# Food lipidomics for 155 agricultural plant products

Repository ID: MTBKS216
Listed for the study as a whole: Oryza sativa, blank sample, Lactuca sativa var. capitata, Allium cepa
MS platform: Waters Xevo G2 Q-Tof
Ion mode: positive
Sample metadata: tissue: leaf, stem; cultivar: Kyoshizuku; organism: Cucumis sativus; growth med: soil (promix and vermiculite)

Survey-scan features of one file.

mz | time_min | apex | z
327.087 | 10.63 | 3.6e2 | -
716.524 | 10.64 | 3.9e2 | -
573.484 | 10.64 | 3.5e2 | -
171.152 | 10.64 | 6.1e2 | -
450.360 | 10.64 | 4.9e2 | -
693.455 | 10.64 | 3.9e2 | -
871.555 | 10.64 | 9.1e2 | -
894.536 | 10.65 | 8.2e2 | -
167.035 | 10.65 | 4.2e2 | -
936.882 | 10.65 | 3.4e2 | -
188.958 | 10.65 | 9.3e2 | -
536.437 | 10.65 | 8.0e2 | -
155.118 | 10.65 | 6.8e2 | -
967.893 | 10.65 | 6.4e2 | -
419.315 | 10.65 | 4.6e2 | -
757.564 | 10.65 | 4.4e2 | -
695.451 | 10.65 | 3.9e2 | -
158.152 | 10.65 | 3.5e2 | -
147.932 | 10.66 | 1.4e3 | -
715.428 | 10.66 | 3.6e2 | -
966.902 | 10.66 | 7.8e2 | -
778.543 | 10.66 | 4.9e2 | -
937.883 | 10.66 | 3.6e2 | -
199.177 | 10.67 | 4.1e2 | -
409.382 | 10.67 | 8.6e2 | -
955.922 | 10.67 | 1.0e3 | -
756.540 | 10.67 | 7.0e2 | -
183.147 | 10.67 | 6.9e2 | -
710.473 | 10.67 | 6.6e2 | -
301.213 | 10.67 | 5.8e2 | -
941.909 | 10.67 | 4.2e2 | -
756.550 | 10.68 | 6.9e2 | -
968.905 | 10.68 | 4.2e2 | -
1028.982 | 10.68 | 3.6e2 | -
536.421 | 10.68 | 4.8e2 | -
689.489 | 10.68 | 4.3e2 | -
872.570 | 10.69 | 7.9e2 | -
933.815 | 10.69 | 4.4e2 | -
149.932 | 10.69 | 1.0e3 | -
671.459 | 10.69 | 5.3e2 | -
983.930 | 10.69 | 4.0e2 | -
111.092 | 10.70 | 9.1e2 | -
894.516 | 10.70 | 3.7e2 | -
693.442 | 10.70 | 4.7e2 | -
937.896 | 10.70 | 4.3e2 | -
968.926 | 10.70 | 3.7e2 | -
917.823 | 10.71 | 7.2e2 | 1
151.124 | 10.71 | 5.6e2 | -
914.885 | 10.71 | 1.7e3 | -
953.900 | 10.71 | 1.6e3 | -
871.565 | 10.71 | 1.4e3 | -
690.508 | 10.71 | 8.9e2 | -
139.124 | 10.71 | 6.7e2 | -
207.159 | 10.71 | 5.9e2 | -
301.217 | 10.71 | 4.7e2 | -
876.827 | 10.72 | 3.4e2 | -
936.880 | 10.72 | 7.2e2 | -
691.509 | 10.72 | 4.4e2 | -
688.486 | 10.73 | 1.1e3 | -
1128.088 | 10.73 | 4.1e2 | -
251.183 | 10.73 | 3.7e2 | -
392.282 | 10.73 | 7.4e2 | -
671.445 | 10.73 | 4.1e2 | -
170.123 | 10.74 | 9.8e2 | -
142.123 | 10.74 | 7.2e2 | -
894.533 | 10.74 | 3.6e2 | -
714.487 | 10.74 | 4.7e2 | -
936.911 | 10.74 | 3.7e2 | -
710.463 | 10.75 | 5.0e2 | -
864.849 | 10.75 | 9.7e2 | -
1128.058 | 10.75 | 9.5e2 | 1
940.900 | 10.75 | 7.7e2 | -
156.138 | 10.75 | 4.5e2 | -
129.099 | 10.76 | 4.9e2 | -
955.900 | 10.76 | 7.4e2 | -
1217.918 | 10.76 | 3.9e2 | -
866.843 | 10.76 | 3.4e2 | -
301.220 | 10.77 | 4.5e2 | -
689.499 | 10.77 | 4.0e2 | -
865.874 | 10.77 | 3.8e2 | -
155.118 | 10.77 | 6.4e2 | -
392.285 | 10.77 | 4.5e2 | -
537.446 | 10.78 | 5.3e2 | -
936.877 | 10.78 | 3.9e2 | -
938.891 | 10.78 | 5.4e2 | -
207.152 | 10.78 | 4.2e2 | -
691.500 | 10.78 | 4.1e2 | 1
409.375 | 10.78 | 3.7e2 | -
1127.055 | 10.79 | 1.1e3 | -
129.103 | 10.79 | 4.9e2 | -
907.512 | 10.79 | 4.7e2 | -
978.847 | 10.79 | 4.1e2 | -
893.532 | 10.79 | 8.3e2 | -
936.897 | 10.79 | 3.9e2 | -
892.505 | 10.79 | 3.4e2 | -
688.490 | 10.79 | 1.1e3 | -
149.930 | 10.79 | 9.5e2 | -
111.088 | 10.79 | 5.5e2 | -
978.865 | 10.79 | 5.1e2 | -
279.156 | 10.79 | 4.4e2 | -
